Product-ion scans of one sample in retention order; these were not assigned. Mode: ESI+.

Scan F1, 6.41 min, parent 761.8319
mz=761.830 int=100
mz=759.832 int=63
mz=294.879 int=48
mz=422.937 int=35
mz=278.884 int=30
mz=292.881 int=20
mz=449.950 int=18
mz=296.877 int=17
mz=420.939 int=15
mz=280.881 int=14
mz=276.886 int=13
mz=424.936 int=13
mz=350.953 int=10
mz=447.950 int=9
mz=396.959 int=8
mz=319.874 int=8
mz=451.946 int=7
mz=293.893 int=6
mz=224.992 int=5
mz=240.973 int=5
mz=743.821 int=5
mz=423.941 int=5
mz=394.959 int=4
mz=226.990 int=4
mz=242.972 int=4
mz=352.951 int=4
mz=267.960 int=4
mz=317.875 int=4
mz=269.959 int=4
mz=295.886 int=4
mz=741.822 int=4
mz=421.942 int=4
mz=348.955 int=3
mz=321.872 int=3
mz=757.834 int=3
mz=745.818 int=3

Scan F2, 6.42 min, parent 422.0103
mz=110.071 int=100
mz=422.009 int=40
mz=127.098 int=23
mz=98.071 int=21
mz=413.004 int=9
mz=412.005 int=9
mz=420.011 int=9
mz=381.056 int=8
mz=383.055 int=8
mz=109.063 int=6
mz=111.075 int=6
mz=97.064 int=5
mz=412.508 int=4
mz=153.077 int=4
mz=413.505 int=3
mz=411.006 int=3
mz=414.003 int=3
mz=278.884 int=2
mz=198.975 int=2

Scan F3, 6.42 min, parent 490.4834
mz=124.087 int=100
mz=490.483 int=52
mz=141.114 int=43
mz=294.879 int=42
mz=110.071 int=37
mz=278.884 int=23
mz=292.881 int=19
mz=296.877 int=18
mz=126.066 int=17
mz=481.478 int=16
mz=480.478 int=14
mz=167.093 int=12
mz=98.071 int=11
mz=488.485 int=10
mz=482.475 int=10
mz=276.885 int=9
mz=96.056 int=9
mz=174.066 int=9
mz=481.976 int=8
mz=127.098 int=8
mz=280.883 int=7
mz=124.051 int=7
mz=122.071 int=6
mz=125.087 int=6
mz=99.056 int=6
mz=411.948 int=5
mz=487.981 int=5
mz=242.971 int=5
mz=321.035 int=5
mz=483.475 int=4
mz=439.942 int=4
mz=474.976 int=4
mz=153.076 int=4

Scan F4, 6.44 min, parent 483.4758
mz=110.072 int=100
mz=98.072 int=94
mz=483.476 int=87
mz=127.098 int=87
mz=294.880 int=47
mz=474.471 int=34
mz=278.884 int=29
mz=475.470 int=25
mz=473.471 int=24
mz=292.881 int=23
mz=296.877 int=22
mz=124.087 int=21
mz=276.886 int=15
mz=474.973 int=14
mz=280.883 int=14
mz=481.476 int=12
mz=174.066 int=11
mz=153.078 int=10
mz=411.949 int=10
mz=167.093 int=10
mz=314.029 int=10
mz=141.114 int=10
mz=475.971 int=9
mz=473.974 int=8
mz=460.966 int=8
mz=111.074 int=7
mz=439.944 int=7
mz=476.468 int=7
mz=301.038 int=7
mz=292.033 int=7
mz=313.031 int=6
mz=458.968 int=6
mz=462.964 int=6
mz=305.024 int=6
mz=240.973 int=5
mz=480.970 int=5

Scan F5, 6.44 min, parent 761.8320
mz=761.831 int=100
mz=759.833 int=59
mz=294.879 int=48
mz=278.885 int=39
mz=422.938 int=38
mz=449.949 int=21
mz=292.881 int=19
mz=296.878 int=18
mz=420.940 int=15
mz=276.886 int=15
mz=424.937 int=13
mz=280.883 int=11
mz=447.950 int=11
mz=396.958 int=10
mz=350.952 int=9
mz=319.875 int=8
mz=451.947 int=8
mz=224.992 int=6
mz=348.955 int=5
mz=423.943 int=5
mz=240.975 int=5
mz=352.952 int=5
mz=295.884 int=5
mz=226.989 int=5
mz=242.972 int=5
mz=293.892 int=5
mz=110.072 int=5
mz=321.873 int=5
mz=267.962 int=5
mz=269.959 int=4

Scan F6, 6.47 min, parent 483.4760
mz=110.072 int=100
mz=127.098 int=74
mz=483.476 int=72
mz=98.071 int=70
mz=294.880 int=43
mz=474.470 int=27
mz=296.877 int=24
mz=278.885 int=23
mz=292.881 int=23
mz=475.469 int=21
mz=473.471 int=17
mz=124.087 int=17
mz=481.476 int=14
mz=276.886 int=13
mz=280.882 int=13
mz=474.972 int=12
mz=475.973 int=10
mz=174.066 int=9
mz=153.078 int=9
mz=473.975 int=9
mz=411.950 int=9
mz=314.028 int=9
mz=167.094 int=8
mz=460.965 int=7
mz=476.471 int=6
mz=240.973 int=6
mz=141.114 int=6
mz=99.075 int=6
mz=96.057 int=6
mz=242.972 int=6
mz=439.945 int=6
mz=462.963 int=6
mz=480.972 int=5
mz=295.882 int=5
mz=111.075 int=5
mz=413.946 int=5

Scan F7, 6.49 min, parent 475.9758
mz=110.072 int=100
mz=475.975 int=53
mz=473.977 int=23
mz=111.074 int=7
mz=98.072 int=5
mz=95.061 int=4
mz=127.098 int=3
mz=153.077 int=2

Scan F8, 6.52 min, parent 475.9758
mz=110.071 int=100
mz=475.975 int=50
mz=473.977 int=21
mz=111.074 int=6
mz=98.072 int=5
mz=127.098 int=2
mz=83.061 int=2
mz=153.077 int=2

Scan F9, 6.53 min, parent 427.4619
mz=110.071 int=100
mz=427.461 int=37
mz=278.884 int=33
mz=276.886 int=17
mz=280.882 int=15
mz=98.071 int=12
mz=406.943 int=11
mz=127.098 int=8
mz=111.074 int=6
mz=408.941 int=6
mz=404.945 int=6
mz=251.965 int=5
mz=425.464 int=5
mz=253.964 int=4
mz=268.969 int=2
mz=137.082 int=2
mz=279.887 int=2
mz=224.979 int=2
mz=226.977 int=2
mz=305.896 int=2
mz=253.023 int=2
mz=270.966 int=2

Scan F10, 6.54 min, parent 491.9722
mz=110.071 int=100
mz=491.970 int=44
mz=489.973 int=19
mz=127.098 int=14
mz=98.071 int=10
mz=153.077 int=8
mz=294.879 int=5
mz=111.074 int=5
mz=296.877 int=2
mz=124.087 int=2
mz=473.959 int=2
mz=292.881 int=2

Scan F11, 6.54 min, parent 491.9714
mz=110.071 int=100
mz=491.970 int=39
mz=489.977 int=17
mz=124.087 int=13
mz=127.098 int=13
mz=98.071 int=11
mz=153.077 int=8
mz=111.074 int=5
mz=294.878 int=5
mz=96.056 int=3
mz=97.063 int=2
mz=141.114 int=2
mz=167.093 int=2
mz=296.877 int=2
mz=292.881 int=2

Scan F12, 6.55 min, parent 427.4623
mz=110.071 int=100
mz=427.461 int=38
mz=278.884 int=34
mz=276.885 int=17
mz=280.882 int=16
mz=98.071 int=12
mz=406.942 int=12
mz=127.098 int=10
mz=404.944 int=6
mz=111.074 int=6
mz=408.939 int=5
mz=425.463 int=5
mz=251.965 int=5
mz=253.963 int=5
mz=268.968 int=3
mz=137.082 int=3
mz=253.022 int=3
mz=270.966 int=3
mz=279.888 int=2
mz=84.044 int=2
mz=224.978 int=2

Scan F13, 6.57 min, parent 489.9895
mz=124.087 int=100
mz=489.989 int=85
mz=110.071 int=84
mz=487.992 int=38
mz=96.056 int=22
mz=141.113 int=22
mz=167.093 int=20
mz=97.063 int=12
mz=127.098 int=8
mz=98.071 int=7
mz=125.090 int=7
mz=153.077 int=5
mz=278.884 int=4
mz=111.075 int=4
mz=294.879 int=4
mz=82.065 int=3
mz=122.071 int=2
mz=276.886 int=2
mz=194.104 int=2

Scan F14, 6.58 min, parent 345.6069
mz=210.185 int=100
mz=211.188 int=14
mz=98.060 int=13
mz=212.200 int=7
mz=83.086 int=5
mz=337.094 int=4
mz=69.070 int=3
mz=72.081 int=3
mz=182.155 int=2
mz=224.201 int=2
mz=343.311 int=2

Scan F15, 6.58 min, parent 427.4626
mz=110.071 int=100
mz=427.461 int=34
mz=278.884 int=33
mz=276.886 int=16
mz=280.882 int=14
mz=98.071 int=12
mz=406.942 int=11
mz=127.098 int=9
mz=404.944 int=6
mz=251.966 int=6
mz=408.939 int=6
mz=253.964 int=5
mz=425.462 int=5
mz=111.074 int=5
mz=137.082 int=3
mz=279.887 int=2
mz=270.967 int=2
mz=253.022 int=2
mz=268.967 int=2
mz=305.895 int=2

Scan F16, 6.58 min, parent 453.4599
mz=110.071 int=100
mz=453.458 int=85
mz=112.087 int=59
mz=95.060 int=55
mz=445.953 int=24
mz=98.071 int=22
mz=127.098 int=20
mz=444.453 int=19
mz=443.454 int=14
mz=445.452 int=14
mz=443.955 int=13
mz=278.883 int=12
mz=451.461 int=12
mz=97.064 int=9
mz=447.951 int=9
mz=444.954 int=8
mz=109.063 int=8
mz=138.066 int=7
mz=280.882 int=6
mz=111.075 int=6
mz=276.885 int=5
mz=122.071 int=5
mz=446.955 int=5
mz=82.053 int=4
mz=113.090 int=4
mz=442.455 int=4
mz=96.063 int=4
mz=446.453 int=4
mz=153.077 int=3
mz=305.011 int=3
mz=83.060 int=3
mz=124.050 int=2
mz=435.447 int=2

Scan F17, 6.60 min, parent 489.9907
mz=124.087 int=100
mz=489.990 int=87
mz=110.071 int=52
mz=487.992 int=40
mz=96.056 int=22
mz=141.113 int=22
mz=167.093 int=21
mz=97.063 int=12
mz=125.090 int=7
mz=278.884 int=4
mz=127.098 int=4
mz=98.071 int=4
mz=82.065 int=3
mz=111.075 int=3
mz=122.071 int=3
mz=294.879 int=2
mz=153.077 int=2
mz=276.886 int=2

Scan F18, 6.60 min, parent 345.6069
mz=210.185 int=100
mz=98.060 int=15
mz=211.189 int=14
mz=337.093 int=4
mz=69.070 int=4
mz=83.086 int=3
mz=72.081 int=3
mz=112.112 int=3
mz=212.199 int=3
mz=182.154 int=2
mz=84.081 int=2
mz=135.116 int=2

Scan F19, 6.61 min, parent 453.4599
mz=110.071 int=100
mz=453.459 int=81
mz=95.060 int=52
mz=112.087 int=51
mz=445.953 int=22
mz=444.454 int=19
mz=98.071 int=19
mz=127.098 int=17
mz=443.955 int=14
mz=445.453 int=14
mz=443.454 int=13
mz=278.884 int=12
mz=451.461 int=11
mz=97.063 int=10
mz=447.951 int=9
mz=109.063 int=8
mz=444.955 int=8
mz=276.886 int=7
mz=122.071 int=6
mz=111.075 int=6
mz=280.882 int=6
mz=138.066 int=5
mz=446.955 int=4
mz=446.451 int=4
mz=82.053 int=4
mz=442.455 int=3
mz=83.060 int=3
mz=113.090 int=3
mz=96.061 int=3
mz=305.011 int=3
mz=153.077 int=3
mz=435.449 int=2

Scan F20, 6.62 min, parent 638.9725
mz=638.971 int=100
mz=636.973 int=97
mz=86.097 int=18
mz=381.000 int=7
mz=635.978 int=7
mz=382.998 int=3
mz=272.047 int=3
mz=226.989 int=2
mz=270.049 int=2
mz=379.002 int=2

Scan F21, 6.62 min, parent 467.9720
mz=110.071 int=100
mz=467.970 int=36
mz=124.087 int=35
mz=98.071 int=23
mz=294.879 int=22
mz=127.098 int=19
mz=292.881 int=16
mz=458.965 int=13
mz=460.963 int=12
mz=239.960 int=10
mz=124.051 int=10
mz=141.113 int=9
mz=318.878 int=9
mz=278.884 int=9
mz=459.960 int=8
mz=126.066 int=7
mz=464.983 int=7
mz=320.877 int=7
mz=111.074 int=6
mz=97.064 int=6
mz=296.877 int=5
mz=465.978 int=5
mz=457.966 int=5
mz=276.885 int=5
mz=125.084 int=4
mz=96.056 int=4
mz=462.964 int=4
mz=240.972 int=4
mz=237.962 int=4
mz=109.063 int=3
mz=280.881 int=3
mz=122.071 int=3
mz=459.464 int=3
mz=153.077 int=3
mz=332.858 int=3
mz=460.462 int=3

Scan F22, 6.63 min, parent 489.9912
mz=124.087 int=100
mz=489.990 int=87
mz=487.992 int=39
mz=110.071 int=38
mz=141.113 int=20
mz=96.056 int=19
mz=167.093 int=18
mz=97.063 int=10
mz=125.089 int=7
mz=278.884 int=4
mz=127.098 int=3
mz=122.071 int=2
mz=98.071 int=2
mz=276.886 int=2

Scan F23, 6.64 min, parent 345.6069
mz=210.185 int=100
mz=211.188 int=14
mz=98.060 int=13
mz=337.092 int=4
mz=83.085 int=4
mz=72.081 int=3
mz=69.070 int=3
mz=338.092 int=2
mz=112.113 int=2
mz=336.092 int=2
mz=264.868 int=2
mz=84.081 int=2

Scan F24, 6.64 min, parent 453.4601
mz=110.071 int=100
mz=453.458 int=76
mz=112.087 int=53
mz=95.060 int=48
mz=445.953 int=22
mz=98.071 int=20
mz=444.453 int=19
mz=127.098 int=19
mz=443.454 int=14
mz=97.063 int=14
mz=443.955 int=13
mz=278.884 int=12
mz=445.452 int=11
mz=451.460 int=11
mz=109.063 int=10
mz=447.951 int=9
mz=444.957 int=9
mz=276.885 int=7
mz=280.881 int=6
mz=122.072 int=6
mz=111.075 int=6
mz=446.957 int=4
mz=138.066 int=4
mz=153.077 int=4
mz=446.453 int=3
mz=113.090 int=3
mz=82.053 int=3
mz=96.061 int=3
mz=83.060 int=3
mz=305.011 int=3
mz=442.455 int=2
mz=442.957 int=2

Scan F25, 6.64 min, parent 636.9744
mz=636.972 int=100
mz=634.974 int=34
mz=86.096 int=18
mz=380.999 int=7
mz=379.001 int=3
mz=270.049 int=2
mz=382.998 int=2
mz=224.991 int=2
mz=272.047 int=2
mz=110.071 int=1
mz=226.988 int=1
mz=408.994 int=1
mz=237.999 int=1
mz=318.915 int=1
mz=239.997 int=1
mz=150.067 int=1
mz=87.100 int=1
mz=278.884 int=1
mz=198.975 int=1
mz=121.065 int=1
mz=382.003 int=1
mz=200.973 int=1
mz=460.965 int=1
mz=461.963 int=1
mz=406.996 int=1

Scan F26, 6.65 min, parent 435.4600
mz=110.071 int=100
mz=294.878 int=58
mz=292.880 int=30
mz=296.876 int=27
mz=435.458 int=19
mz=98.071 int=12
mz=127.098 int=9
mz=418.947 int=7
mz=291.855 int=6
mz=111.074 int=5
mz=417.948 int=5
mz=332.858 int=5
mz=295.882 int=5
mz=419.947 int=4
mz=306.878 int=4
mz=293.885 int=3
mz=319.874 int=3
mz=289.857 int=3
mz=293.853 int=3
mz=433.461 int=3
mz=253.022 int=3
mz=242.971 int=2
mz=419.449 int=2
mz=297.880 int=2
mz=330.860 int=2
mz=266.012 int=2
mz=304.880 int=2
mz=418.450 int=2
mz=137.082 int=2
mz=240.972 int=2

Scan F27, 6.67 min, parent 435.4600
mz=110.071 int=100
mz=294.879 int=60
mz=292.881 int=30
mz=296.877 int=28
mz=435.458 int=19
mz=98.071 int=13
mz=127.098 int=9
mz=418.948 int=8
mz=306.879 int=5
mz=419.947 int=5
mz=417.949 int=5
mz=291.855 int=5
mz=332.858 int=5
mz=295.883 int=5
mz=111.074 int=5
mz=330.860 int=3
mz=289.857 int=3
mz=293.853 int=3
mz=137.082 int=3
mz=433.461 int=3
mz=266.013 int=3
mz=334.856 int=2
mz=293.887 int=2
mz=319.874 int=2
mz=240.972 int=2
mz=170.944 int=2
mz=308.877 int=2
mz=172.942 int=2
mz=304.881 int=2
mz=253.022 int=2
mz=242.972 int=2
mz=419.450 int=2

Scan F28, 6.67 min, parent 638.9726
mz=638.971 int=100
mz=636.973 int=98
mz=86.097 int=18
mz=381.000 int=7
mz=635.979 int=7
mz=382.998 int=4
mz=110.071 int=4
mz=272.047 int=3
mz=379.001 int=2
mz=198.975 int=2
mz=460.964 int=2
mz=226.988 int=2
mz=270.050 int=2
mz=200.973 int=2

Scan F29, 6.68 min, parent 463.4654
mz=110.071 int=100
mz=460.964 int=85
mz=461.964 int=54
mz=98.071 int=23
mz=461.466 int=22
mz=127.098 int=21
mz=451.959 int=12
mz=460.466 int=9
mz=452.958 int=9
mz=111.074 int=8
mz=97.064 int=7
mz=109.063 int=7
mz=463.464 int=4
mz=452.460 int=4
mz=278.884 int=4
mz=458.966 int=4
mz=453.460 int=3
mz=153.077 int=3
mz=453.958 int=2
mz=280.882 int=2

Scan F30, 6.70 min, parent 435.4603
mz=110.071 int=100
mz=294.879 int=62
mz=292.881 int=31
mz=296.877 int=27
mz=435.459 int=19
mz=98.071 int=15
mz=127.098 int=8
mz=418.948 int=8
mz=111.074 int=7
mz=419.948 int=5
mz=306.879 int=5
mz=332.858 int=5
mz=417.949 int=5
mz=291.856 int=5
mz=295.883 int=5
mz=293.853 int=4
mz=289.858 int=4
mz=253.023 int=3
mz=433.462 int=3
mz=242.971 int=3
mz=240.973 int=3
mz=419.451 int=3
mz=266.013 int=3
mz=304.879 int=3
mz=137.082 int=3
mz=319.874 int=3
mz=293.887 int=3
mz=308.878 int=3
mz=330.860 int=2
mz=227.951 int=2
mz=334.856 int=2
mz=420.947 int=2
mz=124.086 int=2
mz=321.889 int=2

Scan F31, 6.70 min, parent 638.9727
mz=638.970 int=100
mz=636.972 int=92
mz=86.097 int=19
mz=110.071 int=10
mz=380.999 int=8
mz=635.976 int=7
mz=200.973 int=4
mz=198.975 int=4
mz=294.878 int=4
mz=460.965 int=4
mz=282.011 int=3
mz=270.048 int=3
mz=382.999 int=3
mz=461.965 int=3
mz=422.938 int=2

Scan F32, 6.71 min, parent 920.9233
mz=110.071 int=100
mz=460.964 int=54
mz=920.921 int=34
mz=127.098 int=30
mz=458.966 int=26
mz=918.923 int=23
mz=462.962 int=21
mz=153.077 int=18
mz=98.071 int=10
mz=461.967 int=9
mz=111.074 int=5
mz=459.969 int=5
mz=732.829 int=5
mz=471.956 int=5
mz=902.911 int=4
mz=730.830 int=4
mz=748.827 int=3
mz=271.142 int=3
mz=180.088 int=3
mz=463.965 int=3
mz=900.912 int=3
mz=904.909 int=3
mz=916.923 int=3
mz=376.931 int=2
mz=734.829 int=2
mz=469.959 int=2

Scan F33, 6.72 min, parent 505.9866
mz=124.087 int=100
mz=505.985 int=85
mz=503.987 int=40
mz=167.093 int=39
mz=141.113 int=30
mz=96.056 int=23
mz=110.071 int=17
mz=294.879 int=14
mz=97.063 int=8
mz=125.090 int=8
mz=292.881 int=7
mz=296.877 int=6
mz=194.104 int=6
mz=82.065 int=3
mz=168.096 int=3
mz=122.071 int=2

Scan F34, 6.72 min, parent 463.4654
mz=110.071 int=100
mz=460.964 int=72
mz=461.964 int=46
mz=98.071 int=20
mz=461.465 int=18
mz=127.098 int=18
mz=451.959 int=10
mz=460.466 int=7
mz=452.958 int=7
mz=111.074 int=6
mz=97.064 int=6
mz=109.064 int=5
mz=463.464 int=4
mz=452.460 int=4
mz=278.884 int=3
mz=458.965 int=3
mz=453.460 int=3
mz=153.077 int=2
mz=453.958 int=2

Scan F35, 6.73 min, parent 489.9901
mz=110.071 int=100
mz=124.087 int=79
mz=489.989 int=72
mz=487.992 int=35
mz=140.082 int=27
mz=141.113 int=21
mz=96.056 int=19
mz=475.969 int=16
mz=98.071 int=14
mz=167.093 int=14
mz=125.083 int=13
mz=127.098 int=12
mz=460.962 int=10
mz=97.063 int=10
mz=474.969 int=9
mz=122.071 int=8
mz=458.960 int=8
mz=124.050 int=8
mz=278.884 int=8
mz=476.968 int=8
mz=153.077 int=7
mz=459.956 int=7
mz=126.066 int=6
mz=294.879 int=5
mz=276.886 int=5
mz=476.470 int=5
mz=111.075 int=5
mz=475.473 int=4
mz=466.964 int=4
mz=280.882 int=3
mz=108.056 int=3
mz=462.963 int=3
mz=109.064 int=3
mz=467.962 int=3
mz=128.081 int=3
mz=83.061 int=3

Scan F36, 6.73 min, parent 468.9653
mz=110.071 int=100
mz=468.965 int=44
mz=98.071 int=25
mz=466.970 int=17
mz=124.087 int=16
mz=126.066 int=15
mz=127.098 int=14
mz=153.077 int=12
mz=278.883 int=11
mz=143.092 int=9
mz=458.963 int=9
mz=460.963 int=9
mz=97.064 int=8
mz=109.063 int=7
mz=124.050 int=7
mz=276.885 int=6
mz=459.961 int=6
mz=111.074 int=5
mz=280.882 int=5
mz=96.055 int=4
mz=141.114 int=4
mz=125.084 int=4
mz=294.879 int=3
mz=145.144 int=3
mz=462.963 int=3
mz=112.050 int=3
mz=461.977 int=3
mz=457.962 int=3
mz=465.974 int=3
mz=122.071 int=2
mz=114.103 int=2
mz=86.097 int=2
mz=459.462 int=2
mz=461.481 int=2
mz=466.475 int=2

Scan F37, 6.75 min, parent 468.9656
mz=110.071 int=100
mz=468.966 int=47
mz=98.071 int=27
mz=466.971 int=21
mz=126.066 int=16
mz=278.884 int=15
mz=127.098 int=15
mz=153.077 int=14
mz=124.087 int=14
mz=458.963 int=9
mz=143.093 int=9
mz=460.964 int=9
mz=97.064 int=9
mz=124.051 int=8
mz=276.886 int=7
mz=109.064 int=7
mz=459.961 int=7
mz=280.882 int=7
mz=111.075 int=5
mz=457.962 int=5
mz=112.051 int=4
mz=465.972 int=4
mz=96.056 int=4
mz=122.072 int=4
mz=125.083 int=4
mz=294.878 int=4
mz=141.114 int=4
mz=461.978 int=3
mz=114.102 int=3
mz=462.963 int=3
mz=466.473 int=3
mz=145.145 int=3
mz=459.462 int=2
mz=460.460 int=2
mz=86.097 int=2

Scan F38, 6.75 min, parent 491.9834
mz=110.071 int=100
mz=489.989 int=45
mz=491.984 int=43
mz=124.087 int=37
mz=140.082 int=31
mz=125.083 int=23
mz=475.969 int=18
mz=127.098 int=15
mz=141.114 int=14
mz=476.968 int=14
mz=124.051 int=13
mz=98.071 int=12
mz=474.970 int=12
mz=167.093 int=10
mz=460.962 int=10
mz=153.077 int=8
mz=126.066 int=8
mz=278.884 int=8
mz=294.879 int=8
mz=476.470 int=8
mz=122.072 int=7
mz=458.960 int=7
mz=96.056 int=7
mz=488.980 int=6
mz=459.958 int=6
mz=97.063 int=5
mz=292.881 int=5
mz=111.075 int=4
mz=475.472 int=4
mz=157.109 int=4
mz=477.468 int=4
mz=280.882 int=4
mz=482.976 int=4
mz=473.972 int=4
mz=276.887 int=4
mz=128.079 int=4

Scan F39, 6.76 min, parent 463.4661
mz=110.071 int=100
mz=460.965 int=63
mz=461.964 int=41
mz=98.071 int=20
mz=127.098 int=18
mz=461.466 int=16
mz=451.959 int=9
mz=460.467 int=7
mz=452.958 int=6
mz=109.064 int=6
mz=111.075 int=5
mz=97.064 int=5
mz=278.884 int=4
mz=458.966 int=4
mz=463.464 int=4
mz=452.460 int=3
mz=153.077 int=3
mz=280.882 int=2

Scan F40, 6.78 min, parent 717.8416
mz=717.842 int=100
mz=715.843 int=60
mz=278.884 int=57
mz=294.879 int=53
mz=378.948 int=32
mz=276.886 int=25
mz=280.882 int=23
mz=292.881 int=22
mz=296.877 int=21
mz=361.922 int=17
mz=422.938 int=14
mz=84.045 int=13
mz=197.968 int=13
mz=376.950 int=13
mz=199.966 int=12
mz=380.946 int=12
mz=332.858 int=10
mz=389.916 int=8
mz=319.875 int=7
mz=359.923 int=7
mz=363.920 int=7
mz=352.969 int=6
mz=240.974 int=6
mz=242.971 int=6
mz=405.959 int=6
mz=424.936 int=5
mz=279.887 int=5
mz=420.940 int=5
mz=295.883 int=4
mz=330.861 int=4
mz=379.952 int=4
mz=334.857 int=4
mz=387.918 int=3
mz=317.877 int=3
mz=391.914 int=3
mz=699.831 int=3

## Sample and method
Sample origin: Iotrochota (sponge)
Material: frozen sponge tissue
Extract: dichloromethane-methanol (1:1)
Method: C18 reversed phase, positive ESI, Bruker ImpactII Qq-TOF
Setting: Solomon Islands
Title: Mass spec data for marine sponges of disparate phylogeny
